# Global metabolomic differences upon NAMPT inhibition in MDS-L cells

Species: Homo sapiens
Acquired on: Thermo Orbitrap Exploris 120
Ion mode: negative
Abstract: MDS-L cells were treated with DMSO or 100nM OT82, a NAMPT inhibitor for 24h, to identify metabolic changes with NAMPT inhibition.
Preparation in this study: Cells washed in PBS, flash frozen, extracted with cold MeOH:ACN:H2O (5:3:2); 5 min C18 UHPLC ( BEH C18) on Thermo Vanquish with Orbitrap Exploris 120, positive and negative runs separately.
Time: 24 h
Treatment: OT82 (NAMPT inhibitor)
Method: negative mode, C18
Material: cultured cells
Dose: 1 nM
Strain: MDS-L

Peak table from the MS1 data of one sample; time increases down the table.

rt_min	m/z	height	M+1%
1.35	124.040	8.1e4	-
1.36	116.973	1.8e5	-
1.36	121.030	1.1e5	-
1.36	126.905	8.7e4	-
1.37	118.016	3.1e4	-
1.38	127.040	3.3e4	-
1.39	75.009	2.0e5	-
1.39	124.040	8.6e4	-
1.39	117.019	8.1e4	-
1.39	121.030	1.0e5	-
1.40	109.041	8.1e4	-
1.40	112.040	3.3e4	-
1.40	176.950	6.3e4	-
1.40	178.966	3.1e4	-
1.41	109.041	6.7e4	-
1.42	94.030	3.3e4	-
1.43	99.020	7.2e4	-
1.43	201.026	9.1e4	10
1.44	109.041	6.1e4	-
1.45	155.002	1.1e5	-
1.46	97.041	9.8e4	-
1.46	271.940	6.2e4	-
1.47	96.960	1.1e5	-
1.48	116.973	1.7e5	-
1.48	97.041	9.3e4	-
1.50	176.950	6.3e4	-
1.51	97.041	9.4e4	-
1.51	94.030	2.9e4	-
1.53	97.041	9.4e4	-
1.53	121.030	9.8e4	-
1.54	72.009	8.7e4	-
1.55	103.004	4.8e4	-
1.55	118.970	6.0e4	-
1.55	118.016	3.6e4	-
1.56	109.041	5.2e4	-
1.56	97.041	9.9e4	-
1.56	94.030	3.2e4	-
1.58	124.040	6.8e4	-
1.59	121.030	1.1e5	-
1.60	124.040	7.7e4	-
1.60	109.041	6.5e4	-
1.63	97.041	9.4e4	-
1.65	118.016	3.2e4	-
1.65	174.955	1.6e5	-
1.68	119.947	5.4e4	-
1.68	97.041	9.7e4	-
1.68	118.970	6.1e4	-
1.71	68.014	1.5e5	-
1.71	124.040	8.9e4	-
1.71	163.953	4.9e4	-
1.71	282.084	4.6e4	-
1.72	245.103	9.5e4	-
1.72	199.007	5.3e4	-
1.72	318.974	4.3e4	-
1.72	221.958	2.8e5	-
1.72	266.089	2.3e5	-
1.73	222.956	8.9e4	-
1.73	303.961	8.5e4	-
1.73	182.046	3.8e4	-
1.73	291.007	3.8e4	-
1.73	117.056	3.5e4	-
1.73	134.047	2.0e5	-
1.73	302.963	8.1e4	-
1.74	229.108	9.4e4	-
1.74	302.066	9.3e4	-
1.74	326.111	8.9e4	-
1.74	312.095	7.5e4	-
1.74	101.061	7.3e4	-
1.74	95.025	6.8e4	-
1.74	305.023	3.6e4	-
1.74	110.036	2.9e4	-
1.74	277.060	3.5e5	9
1.74	287.088	1.5e5	-
1.74	247.119	1.4e5	-
1.74	301.104	1.3e5	-
1.74	109.041	7.7e4	-
1.74	207.942	5.3e4	-
1.74	82.030	4.8e4	-
1.74	160.939	4.2e4	-
1.74	304.079	3.7e4	-
1.74	125.036	3.7e4	-
1.74	137.024	3.6e4	-
1.74	310.116	2.0e5	-
1.74	273.098	1.4e5	-
1.74	317.977	1.1e5	10
1.74	296.100	1.1e5	-
1.74	286.071	9.9e4	-
1.74	199.098	9.2e4	-
1.74	249.985	3.4e4	-
1.74	165.019	3.3e4	-
1.74	218.958	3.0e4	-
1.75	375.166	1.1e5	-
1.75	176.970	7.7e4	-
1.75	163.040	4.4e4	-
1.75	289.945	3.7e4	-
1.75	85.030	2.0e5	-
1.75	174.955	1.8e5	-
1.75	187.010	1.2e5	-
1.75	316.979	9.9e4	-
1.75	135.045	8.9e4	-
